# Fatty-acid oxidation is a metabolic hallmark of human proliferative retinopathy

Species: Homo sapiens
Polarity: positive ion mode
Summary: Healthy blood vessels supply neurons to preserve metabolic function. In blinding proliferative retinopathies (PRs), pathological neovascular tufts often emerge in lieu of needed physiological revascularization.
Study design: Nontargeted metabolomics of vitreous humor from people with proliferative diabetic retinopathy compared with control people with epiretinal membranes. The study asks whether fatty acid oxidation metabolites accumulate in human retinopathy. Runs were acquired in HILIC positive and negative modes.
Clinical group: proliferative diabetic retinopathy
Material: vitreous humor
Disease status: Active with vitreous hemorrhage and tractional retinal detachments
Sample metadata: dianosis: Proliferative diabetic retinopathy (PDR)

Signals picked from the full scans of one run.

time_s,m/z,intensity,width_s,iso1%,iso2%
124,259.118,1.9e5,6,-,-
124,130.086,1.9e5,8,-,-
124,217.159,1.7e5,4,-,-
124,317.150,1.6e5,4,-,-
124,85.028,1.6e5,12,-,-
124,174.040,1.0e6,5,-,-
124,614.484,5.3e5,3,-,-
124,76.039,3.5e5,4,-,-
124,556.442,3.2e5,3,-,-
124,100.112,2.4e5,14,-,-
124,72.081,1.9e5,5,-,-
124,210.076,1.7e5,3,-,-
124,170.027,1.5e5,12,-,-
125,192.050,1.1e6,4,-,-
125,172.152,6.8e5,17,-,-
125,207.159,5.3e5,10,-,-
125,130.159,2.4e5,5,-,-
125,156.029,2.3e5,6,-,-
125,215.088,1.6e5,3,-,-
125,702.536,1.3e5,3,-,-
125,210.061,5.0e5,4,-,-
125,230.140,4.2e5,9,13,-
125,550.628,3.1e5,5,-,-
125,262.180,3.1e5,6,-,-
125,283.175,3.0e5,9,-,-
125,130.050,2.3e5,4,-,-
125,658.510,1.8e5,3,48,-
125,359.160,1.7e5,10,-,-
125,160.060,1.5e5,5,-,-
125,344.228,1.3e5,9,-,-
125,133.086,1.0e5,11,-,-
126,188.055,6.5e5,7,-,-
126,146.045,4.4e5,6,-,-
126,141.041,3.9e5,7,-,-
126,157.044,1.2e5,5,-,-
126,347.954,1.1e5,12,-,-
126,128.034,1.0e5,6,-,-
126,216.094,1.0e5,5,-,-
126,229.082,7.6e5,6,-,-
126,159.030,2.9e5,8,-,-
